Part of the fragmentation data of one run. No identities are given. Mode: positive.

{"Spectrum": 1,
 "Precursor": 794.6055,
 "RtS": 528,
 "mass": [146.983, 184.074, 185.080, 226.960, 342.314, 363.283, 366.911, 387.249, 394.315, 445.367, 457.226, 471.174, 501.155, 522.611, 589.569, 590.574, 605.541, 606.560, 607.549, 608.536, 608.573, 613.796, 655.568, 667.492, 674.720, 684.802, 725.560, 726.553, 732.507, 735.302, 735.538, 736.538, 737.535, 790.575, 792.591, 794.599],
 "relInt": [79, 999, 83, 69, 65, 84, 83, 66, 61, 78, 83, 62, 70, 62, 69, 105, 61, 166, 78, 66, 128, 72, 64, 61, 65, 85, 154, 92, 104, 88, 247, 100, 161, 116, 98, 280]}

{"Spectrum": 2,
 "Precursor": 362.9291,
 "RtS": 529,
 "mass": [123.045, 158.966, 161.026, 179.032, 184.065, 185.133, 218.098, 226.951, 228.958, 239.003, 264.287, 269.071, 272.917, 285.752, 291.796, 300.878, 301.151, 304.938, 305.132, 319.047, 321.205, 341.244, 361.154, 361.257, 361.298],
 "relInt": [243, 999, 233, 243, 311, 264, 233, 559, 238, 57, 243, 186, 223, 78, 78, 383, 331, 321, 259, 280, 342, 217, 274, 67, 150]}

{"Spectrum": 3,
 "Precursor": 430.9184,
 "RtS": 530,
 "mass": [104.106, 157.003, 158.964, 159.969, 180.962, 194.005, 226.873, 226.954, 298.243, 300.878, 302.887, 308.259, 311.303, 319.189, 323.224, 325.255, 325.281, 326.283, 337.193, 340.233, 344.165, 361.283, 370.250, 375.211, 383.268, 387.268, 391.273, 393.232, 401.185, 429.323],
 "relInt": [412, 374, 999, 267, 359, 420, 420, 412, 267, 305, 99, 404, 320, 420, 137, 397, 351, 343, 259, 351, 366, 374, 305, 267, 305, 343, 183, 336, 168, 229]}

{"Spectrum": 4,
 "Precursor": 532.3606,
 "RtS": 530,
 "mass": [166.093, 213.055, 216.930, 257.904, 262.927, 264.271, 277.135, 278.897, 307.264, 317.155, 329.176, 329.241, 330.242, 339.221, 343.269, 371.768, 377.686, 378.282, 382.306, 386.716, 391.766, 392.779, 394.963, 397.219, 397.252, 400.851, 416.923, 465.222, 466.215, 475.226, 492.350, 529.186, 529.323, 529.417, 530.858, 532.360],
 "relInt": [243, 164, 164, 247, 140, 210, 206, 210, 271, 243, 132, 386, 156, 107, 189, 218, 99, 119, 156, 169, 181, 181, 201, 317, 206, 201, 156, 164, 255, 189, 107, 148, 193, 193, 247, 999]}

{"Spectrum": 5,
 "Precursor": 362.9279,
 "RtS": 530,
 "mass": [145.026, 158.967, 176.982, 230.061, 235.127, 240.054, 241.165, 242.056, 282.877, 306.218, 341.242, 351.205, 359.250, 360.217, 360.243, 361.264],
 "relInt": [608, 587, 304, 423, 348, 467, 543, 467, 402, 391, 478, 532, 999, 445, 206, 695]}

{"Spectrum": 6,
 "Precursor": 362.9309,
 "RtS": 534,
 "mass": [126.945, 134.959, 140.961, 158.964, 226.955, 233.108, 283.878, 284.160, 289.045, 300.886, 305.143, 323.231, 341.239, 342.381, 345.244, 359.254, 361.109, 361.144, 361.215, 361.279],
 "relInt": [155, 401, 253, 999, 556, 387, 387, 443, 408, 451, 113, 514, 718, 134, 359, 317, 197, 408, 345, 239]}

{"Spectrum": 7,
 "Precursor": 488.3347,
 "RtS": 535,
 "mass": [123.162, 129.981, 173.119, 181.088, 184.979, 216.933, 237.152, 283.101, 288.927, 294.932, 308.907, 313.758, 314.873, 316.964, 330.893, 332.216, 355.252, 359.232, 374.925, 376.898, 380.864, 398.888, 415.214, 419.377, 424.817, 434.874, 472.189, 472.345, 486.494, 488.341],
 "relInt": [333, 365, 507, 579, 420, 634, 301, 531, 333, 460, 650, 436, 301, 238, 452, 270, 404, 151, 238, 349, 238, 516, 246, 278, 507, 278, 48, 254, 333, 999]}

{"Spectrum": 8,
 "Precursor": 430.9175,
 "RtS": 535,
 "mass": [158.966, 165.125, 169.038, 300.886, 306.894, 311.298, 313.216, 324.868, 337.153, 341.218, 343.189, 345.227, 353.749, 387.151, 414.845, 429.327],
 "relInt": [999, 583, 264, 336, 464, 392, 464, 591, 240, 296, 376, 512, 48, 80, 96, 392]}

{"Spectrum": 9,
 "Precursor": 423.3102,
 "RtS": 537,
 "mass": [128.983, 163.019, 170.997, 172.207, 174.997, 181.995, 184.076, 191.064, 200.933, 204.065, 222.910, 223.900, 240.916, 244.889, 273.115, 280.914, 320.856, 330.901, 331.219, 339.210, 340.226, 342.848, 347.218, 355.263, 369.205, 380.313, 385.242],
 "relInt": [486, 566, 380, 248, 451, 195, 389, 345, 477, 460, 681, 283, 637, 504, 424, 583, 354, 469, 460, 407, 389, 999, 416, 221, 354, 195, 389]}

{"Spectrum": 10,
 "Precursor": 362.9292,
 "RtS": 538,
 "mass": [90.975, 158.963, 176.977, 177.056, 226.951, 232.051, 268.937, 278.054, 278.901, 282.877, 292.912, 294.963, 295.951, 300.888, 305.108, 321.284, 323.152, 360.357, 361.157, 361.180, 361.293, 361.303, 361.340],
 "relInt": [360, 999, 476, 88, 687, 347, 347, 122, 387, 442, 109, 245, 109, 673, 320, 217, 347, 313, 252, 455, 483, 279, 313]}

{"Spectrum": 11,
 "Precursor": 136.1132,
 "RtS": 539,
 "mass": [91.074, 104.049, 105.058, 106.065, 107.069, 108.081, 117.055, 118.067, 119.078, 120.081, 121.089, 122.096, 122.866, 123.016, 125.002, 134.097, 136.115],
 "relInt": [42, 79, 107, 536, 116, 129, 77, 116, 109, 579, 999, 201, 116, 37, 66, 238, 673]}

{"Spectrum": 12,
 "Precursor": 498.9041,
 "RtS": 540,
 "mass": [98.982, 130.054, 153.050, 158.964, 158.994, 226.951, 227.958, 228.967, 264.274, 265.100, 279.266, 294.949, 300.885, 301.877, 322.866, 327.229, 329.880, 390.844, 396.808, 420.825, 443.411, 466.313, 495.588, 496.295, 496.550, 497.299, 497.348],
 "relInt": [102, 214, 84, 999, 70, 576, 246, 186, 167, 88, 297, 153, 362, 214, 153, 260, 181, 214, 172, 51, 181, 274, 139, 400, 112, 74, 135]}

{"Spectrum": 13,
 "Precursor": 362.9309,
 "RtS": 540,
 "mass": [156.935, 158.973, 159.972, 194.047, 213.043, 226.945, 240.051, 282.888, 300.887, 301.890, 306.152, 318.905, 341.247, 346.217, 359.070, 361.204],
 "relInt": [631, 697, 224, 776, 789, 762, 434, 434, 829, 591, 421, 670, 368, 999, 224, 500]}

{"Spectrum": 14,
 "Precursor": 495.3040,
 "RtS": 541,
 "mass": [116.050, 146.979, 158.965, 220.947, 226.953, 235.130, 241.923, 243.911, 255.290, 300.143, 302.891, 310.952, 332.887, 333.163, 337.354, 351.164, 427.313, 449.222, 452.802, 475.230, 478.542, 495.301],
 "relInt": [193, 75, 297, 147, 229, 134, 140, 140, 147, 183, 134, 42, 183, 104, 157, 222, 118, 108, 127, 95, 33, 999]}

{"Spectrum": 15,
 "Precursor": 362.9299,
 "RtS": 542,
 "mass": [90.975, 158.965, 160.072, 213.049, 226.953, 227.950, 235.139, 237.143, 238.118, 250.151, 278.910, 282.890, 284.912, 294.946, 300.878, 306.141, 306.260, 319.225, 360.361, 361.184, 361.191, 361.206],
 "relInt": [250, 999, 80, 255, 510, 80, 361, 213, 213, 260, 282, 228, 271, 329, 282, 159, 96, 292, 159, 197, 287, 244]}

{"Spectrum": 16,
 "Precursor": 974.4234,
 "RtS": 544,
 "mass": [226.954, 288.917, 347.010, 351.167, 351.209, 351.268, 352.138, 352.239, 353.252, 353.892, 355.217, 357.205, 359.213, 382.306, 409.322, 430.916, 431.908, 498.912, 511.986, 565.248, 586.962, 589.820, 643.296, 644.301, 645.315, 647.377, 661.313, 685.318, 728.212, 835.677, 836.588, 837.705, 845.610, 854.796, 901.674, 972.553],
 "relInt": [41, 35, 42, 37, 39, 42, 39, 43, 42, 51, 61, 43, 42, 53, 38, 36, 42, 46, 36, 42, 44, 38, 999, 343, 100, 38, 39, 52, 42, 39, 35, 36, 35, 53, 46, 37]}

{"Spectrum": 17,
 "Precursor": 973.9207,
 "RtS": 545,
 "mass": [226.957, 333.949, 350.187, 351.179, 353.184, 523.607, 587.396, 587.575, 607.314, 634.880, 643.297, 644.135, 644.299, 645.378, 645.449, 646.294, 647.711, 661.260, 665.879, 702.862, 766.572, 768.617, 773.470, 794.590, 834.730, 835.656, 836.607, 837.671, 877.268, 878.152, 880.714, 883.196, 884.693, 887.182, 888.676, 924.363],
 "relInt": [78, 104, 104, 95, 111, 95, 76, 89, 98, 100, 999, 70, 269, 83, 87, 83, 70, 83, 104, 106, 67, 72, 85, 83, 87, 78, 80, 82, 70, 106, 83, 70, 130, 82, 102, 89]}

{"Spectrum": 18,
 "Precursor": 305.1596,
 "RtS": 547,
 "mass": [91.057, 109.103, 126.974, 212.242, 213.243, 276.162, 288.139, 289.228, 305.162],
 "relInt": [398, 486, 539, 424, 354, 354, 469, 300, 999]}

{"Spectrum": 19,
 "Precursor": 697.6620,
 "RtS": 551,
 "mass": [135.007, 158.967, 200.952, 218.916, 226.956, 228.958, 230.941, 242.927, 323.184, 343.206, 356.919, 357.943, 360.324, 360.410, 360.867, 361.329, 362.328, 362.925, 363.279, 373.893, 418.823, 427.292, 488.793, 491.185, 510.820, 527.959, 559.518, 566.834, 569.300, 577.521, 594.207, 600.804, 601.409, 659.280, 664.436, 694.524],
 "relInt": [102, 129, 125, 67, 87, 112, 65, 119, 96, 83, 200, 121, 999, 129, 94, 441, 94, 106, 104, 77, 102, 90, 65, 110, 96, 94, 92, 108, 54, 83, 98, 83, 52, 98, 125, 108]}

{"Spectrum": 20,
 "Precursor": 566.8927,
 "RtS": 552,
 "mass": [104.108, 135.007, 158.964, 171.101, 226.949, 239.126, 295.048, 322.877, 327.362, 347.177, 360.315, 366.861, 366.896, 371.155, 374.382, 383.319, 390.862, 391.018, 398.253, 398.741, 400.185, 402.845, 404.925, 412.845, 430.313, 430.847, 452.929, 462.834, 481.826, 497.348, 532.864, 533.356, 542.764, 544.787, 564.699, 565.350],
 "relInt": [184, 242, 187, 88, 999, 158, 136, 140, 140, 154, 147, 198, 198, 187, 92, 129, 198, 121, 66, 66, 92, 158, 154, 140, 114, 154, 55, 121, 99, 151, 44, 198, 107, 136, 162, 165]}

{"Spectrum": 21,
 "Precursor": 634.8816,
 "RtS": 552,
 "mass": [135.003, 158.966, 174.936, 226.954, 272.122, 294.941, 296.935, 298.920, 301.154, 322.869, 362.930, 390.841, 425.833, 428.432, 430.858, 437.880, 456.851, 462.805, 465.192, 473.284, 476.350, 498.307, 522.837, 546.814, 569.315, 575.342, 576.336, 576.379, 598.401, 608.286, 631.459],
 "relInt": [161, 154, 159, 999, 109, 177, 65, 122, 83, 109, 148, 107, 140, 47, 86, 86, 73, 120, 125, 101, 135, 130, 91, 130, 83, 135, 135, 70, 164, 81, 68]}

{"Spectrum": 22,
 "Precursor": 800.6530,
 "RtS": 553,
 "mass": [106.952, 125.000, 146.981, 158.964, 184.074, 185.079, 207.995, 309.098, 323.241, 362.927, 363.302, 371.949, 375.257, 441.306, 460.884, 464.896, 536.430, 556.786, 556.852, 559.259, 621.601, 636.807, 664.313, 666.798, 668.953, 713.114, 738.552, 745.478, 746.505, 769.584, 794.606, 796.608, 797.605, 798.552, 798.640, 800.652],
 "relInt": [119, 107, 187, 98, 999, 121, 88, 123, 115, 123, 90, 94, 127, 100, 92, 123, 88, 103, 94, 88, 107, 100, 88, 142, 103, 105, 220, 250, 135, 115, 90, 137, 123, 90, 115, 178]}

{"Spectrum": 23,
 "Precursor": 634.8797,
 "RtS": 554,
 "mass": [150.130, 158.967, 164.073, 226.954, 226.990, 235.133, 237.164, 247.214, 292.919, 294.963, 295.883, 296.215, 322.862, 328.195, 362.933, 384.902, 430.916, 437.851, 476.350, 482.018, 482.547, 493.547, 494.808, 495.424, 497.353, 498.107, 566.891, 581.243, 612.795, 632.200, 632.720, 633.351],
 "relInt": [118, 174, 111, 999, 109, 67, 69, 88, 66, 75, 64, 105, 67, 101, 69, 62, 56, 77, 62, 49, 67, 49, 67, 77, 32, 39, 103, 69, 62, 67, 67, 103]}

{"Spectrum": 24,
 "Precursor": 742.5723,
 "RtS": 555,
 "mass": [125.004, 129.988, 146.986, 158.966, 164.007, 184.075, 185.080, 200.951, 226.950, 231.134, 235.133, 268.957, 283.118, 294.936, 306.276, 324.212, 336.925, 339.159, 349.227, 362.925, 382.299, 404.922, 407.255, 418.884, 431.271, 468.142, 490.823, 531.849, 535.504, 539.532, 603.533, 604.536, 683.500, 684.518, 699.526, 721.546],
 "relInt": [42, 39, 47, 45, 101, 999, 55, 74, 70, 47, 55, 54, 49, 47, 55, 46, 39, 52, 46, 40, 53, 70, 64, 43, 44, 40, 61, 49, 44, 43, 214, 84, 147, 63, 49, 40]}

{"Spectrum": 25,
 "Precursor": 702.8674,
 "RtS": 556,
 "mass": [90.975, 119.088, 135.000, 158.961, 181.115, 184.075, 185.074, 192.144, 226.951, 227.953, 293.171, 294.937, 311.264, 340.281, 341.317, 362.369, 362.928, 363.924, 363.951, 427.699, 430.841, 430.883, 430.912, 431.209, 431.846, 476.806, 479.274, 503.389, 530.336, 542.810, 544.820, 558.798, 599.494, 605.486, 634.429, 700.563],
 "relInt": [159, 224, 238, 476, 149, 999, 154, 196, 990, 290, 271, 210, 191, 201, 196, 145, 681, 201, 201, 257, 233, 299, 252, 201, 243, 285, 215, 196, 215, 210, 210, 322, 308, 247, 154, 215]}

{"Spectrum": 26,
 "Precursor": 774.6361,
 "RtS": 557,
 "mass": [158.959, 184.075, 185.078, 185.131, 186.080, 226.954, 362.927, 385.281, 387.296, 413.264, 430.901, 436.869, 561.789, 565.558, 594.801, 647.245, 731.529, 733.501, 772.628, 774.642],
 "relInt": [31, 999, 62, 32, 35, 127, 33, 67, 30, 41, 33, 32, 30, 41, 30, 40, 34, 37, 114, 80]}

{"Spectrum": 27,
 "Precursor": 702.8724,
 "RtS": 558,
 "mass": [125.002, 149.952, 158.969, 167.180, 182.073, 184.074, 185.078, 214.801, 226.953, 227.962, 247.242, 266.287, 281.269, 286.042, 294.936, 313.267, 329.252, 337.285, 339.291, 343.125, 362.931, 430.860, 430.921, 438.518, 440.788, 489.285, 500.780, 524.782, 531.289, 561.558, 563.512, 570.792, 574.231, 590.802, 640.554, 700.363],
 "relInt": [148, 117, 142, 142, 104, 560, 111, 124, 999, 104, 140, 122, 100, 122, 363, 120, 122, 89, 102, 100, 306, 100, 115, 120, 151, 168, 95, 115, 111, 95, 95, 102, 126, 84, 97, 95]}

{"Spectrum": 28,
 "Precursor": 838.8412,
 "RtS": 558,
 "mass": [135.000, 164.009, 184.074, 226.953, 323.682, 362.275, 362.928, 363.283, 374.375, 389.382, 430.918, 437.206, 498.896, 505.374, 566.893, 585.533, 587.558, 638.782, 642.797, 651.534, 653.554, 655.591, 709.524, 720.782, 742.568, 749.499, 768.597, 768.767, 770.567, 793.591, 834.540, 835.552, 835.601, 835.648, 835.691, 836.588],
 "relInt": [211, 253, 999, 288, 170, 154, 266, 189, 186, 170, 563, 150, 170, 179, 173, 163, 150, 147, 150, 368, 234, 166, 330, 186, 189, 154, 525, 176, 147, 154, 147, 269, 186, 240, 314, 234]}

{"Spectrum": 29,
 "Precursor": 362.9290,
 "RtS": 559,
 "mass": [158.965, 161.013, 221.959, 226.955, 230.052, 256.891, 300.888, 321.166, 341.222, 361.264, 361.313],
 "relInt": [999, 342, 666, 490, 240, 370, 444, 148, 416, 296, 351]}

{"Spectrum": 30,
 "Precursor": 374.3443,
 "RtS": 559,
 "mass": [105.071, 107.088, 120.087, 121.105, 132.083, 133.088, 150.092, 151.080, 151.098, 222.909, 240.273, 244.894, 256.107, 277.182, 307.162, 372.321, 374.341],
 "relInt": [165, 196, 280, 46, 469, 181, 999, 230, 215, 131, 181, 181, 35, 250, 165, 127, 365]}

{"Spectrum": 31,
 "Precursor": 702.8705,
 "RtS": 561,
 "mass": [137.094, 158.961, 182.118, 184.072, 185.074, 226.953, 227.955, 228.963, 248.241, 253.268, 262.256, 264.265, 265.268, 273.697, 294.940, 297.000, 327.153, 344.897, 349.212, 362.932, 363.928, 377.172, 404.913, 410.176, 416.963, 430.921, 440.307, 484.376, 498.827, 519.016, 520.527, 522.500, 522.827, 528.852, 700.540, 700.958],
 "relInt": [238, 277, 290, 549, 294, 999, 324, 221, 156, 208, 151, 173, 186, 242, 234, 156, 195, 225, 221, 268, 143, 173, 182, 160, 169, 242, 156, 138, 203, 143, 134, 225, 221, 169, 143, 238]}

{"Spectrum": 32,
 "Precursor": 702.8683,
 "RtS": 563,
 "mass": [184.075, 185.079, 200.958, 226.952, 239.099, 252.273, 264.270, 265.275, 277.838, 279.260, 282.281, 294.940, 302.877, 315.902, 329.259, 337.281, 339.283, 341.170, 343.239, 361.234, 362.343, 362.930, 363.200, 363.340, 365.167, 380.872, 383.911, 439.498, 454.926, 500.843, 502.504, 566.891, 589.463, 659.301, 682.573, 700.468],
 "relInt": [850, 276, 312, 999, 235, 253, 452, 217, 294, 199, 221, 253, 199, 235, 203, 312, 199, 316, 217, 262, 497, 750, 249, 199, 217, 203, 208, 212, 199, 230, 203, 199, 267, 208, 339, 199]}

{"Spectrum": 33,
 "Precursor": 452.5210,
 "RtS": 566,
 "mass": [137.017, 140.985, 158.969, 162.946, 181.053, 189.020, 189.048, 191.070, 207.015, 214.250, 223.085, 231.025, 232.929, 237.005, 264.273, 265.268, 266.281, 277.139, 282.274, 292.037, 295.206, 315.223, 320.229, 371.161, 374.251, 396.261, 435.339, 452.521],
 "relInt": [173, 157, 173, 166, 50, 126, 179, 157, 63, 151, 31, 110, 176, 132, 195, 101, 141, 135, 126, 110, 160, 63, 97, 210, 138, 116, 97, 999]}

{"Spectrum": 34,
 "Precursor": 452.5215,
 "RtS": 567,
 "mass": [112.113, 123.126, 163.007, 181.946, 190.062, 193.078, 201.014, 203.028, 223.132, 228.262, 228.290, 240.921, 242.065, 242.294, 256.292, 257.313, 264.268, 271.909, 301.147, 322.269, 322.869, 338.869, 342.108, 346.840, 371.166, 403.245, 405.285, 435.215, 450.438, 452.520],
 "relInt": [71, 71, 99, 78, 109, 130, 95, 86, 88, 94, 63, 80, 117, 115, 92, 75, 95, 34, 75, 32, 67, 88, 76, 94, 92, 86, 63, 76, 44, 999]}

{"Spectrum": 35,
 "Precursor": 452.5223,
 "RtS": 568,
 "mass": [164.936, 171.020, 212.239, 214.256, 228.266, 229.277, 240.035, 252.287, 264.271, 276.205, 288.234, 301.147, 315.114, 322.866, 323.861, 325.205, 351.280, 385.234, 403.189, 411.431, 435.202, 449.222, 449.994, 450.163, 450.476, 452.523],
 "relInt": [97, 92, 88, 39, 48, 99, 74, 78, 72, 64, 42, 92, 56, 85, 60, 90, 67, 86, 101, 90, 74, 108, 42, 34, 65, 999]}

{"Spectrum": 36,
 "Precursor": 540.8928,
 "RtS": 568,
 "mass": [129.988, 135.000, 158.969, 160.965, 200.953, 201.949, 203.003, 221.980, 226.948, 263.253, 270.968, 293.123, 295.904, 298.301, 305.104, 305.296, 323.241, 336.919, 337.979, 338.840, 362.862, 366.118, 471.010, 473.960, 474.931, 475.174, 475.321, 476.368, 485.292, 502.516, 538.571, 538.807, 539.269],
 "relInt": [191, 119, 103, 239, 999, 179, 219, 135, 199, 211, 84, 215, 151, 147, 187, 211, 255, 135, 203, 115, 143, 107, 88, 107, 88, 107, 199, 96, 219, 203, 131, 251, 155]}

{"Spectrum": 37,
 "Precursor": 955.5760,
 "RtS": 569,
 "mass": [77.035, 135.000, 226.954, 242.927, 268.983, 270.997, 374.879, 407.283, 494.286, 606.976, 652.908, 721.498, 743.262, 754.569, 776.728, 787.313, 790.567, 795.611, 797.627, 799.517, 811.832, 821.630, 822.539, 822.625, 833.626, 842.539, 842.776, 856.502, 874.641, 877.692, 884.610, 885.682, 885.996, 899.476, 907.621, 955.587],
 "relInt": [288, 280, 999, 409, 439, 356, 409, 280, 340, 318, 401, 318, 568, 507, 348, 356, 265, 401, 265, 386, 288, 303, 431, 363, 409, 363, 379, 288, 348, 280, 340, 288, 401, 303, 340, 772]}

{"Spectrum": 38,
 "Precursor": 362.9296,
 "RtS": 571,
 "mass": [126.079, 158.798, 158.965, 184.081, 193.089, 226.954, 230.932, 269.074, 292.143, 300.888, 358.384, 361.147, 361.188, 361.226, 361.277],
 "relInt": [182, 101, 999, 143, 143, 563, 137, 156, 137, 257, 98, 192, 124, 52, 185]}

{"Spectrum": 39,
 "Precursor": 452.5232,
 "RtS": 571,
 "mass": [132.025, 135.009, 158.976, 177.960, 178.061, 189.018, 201.014, 204.942, 223.096, 229.274, 243.076, 249.164, 249.906, 256.298, 322.866, 340.869, 342.163, 357.145, 385.176, 399.851, 411.301, 431.321, 443.206, 444.145, 449.728, 449.914, 450.480, 452.521],
 "relInt": [49, 58, 68, 62, 23, 70, 85, 62, 58, 33, 61, 56, 78, 62, 73, 85, 47, 56, 59, 26, 88, 68, 67, 41, 29, 18, 67, 999]}

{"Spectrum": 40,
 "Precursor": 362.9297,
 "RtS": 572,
 "mass": [90.980, 119.084, 158.965, 164.933, 184.071, 225.894, 226.945, 230.055, 231.071, 242.062, 344.250, 360.334],
 "relInt": [177, 66, 999, 203, 181, 155, 186, 199, 186, 124, 181, 88]}

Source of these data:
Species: Homo sapiens
Mass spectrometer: maXis
Study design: Mucus samples from cystic fibrosis patients (paired lung and sinus), non-CF sinusitis patients and healthy controls were profiled by LC-MS/MS. The design allows comparing sample site (lung vs sinus) within patients.
Preparation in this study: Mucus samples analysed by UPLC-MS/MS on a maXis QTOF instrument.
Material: sinus mucus
Data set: CF sinusitis samples
Tags: cystic fibrosis, sinusitis, sputum
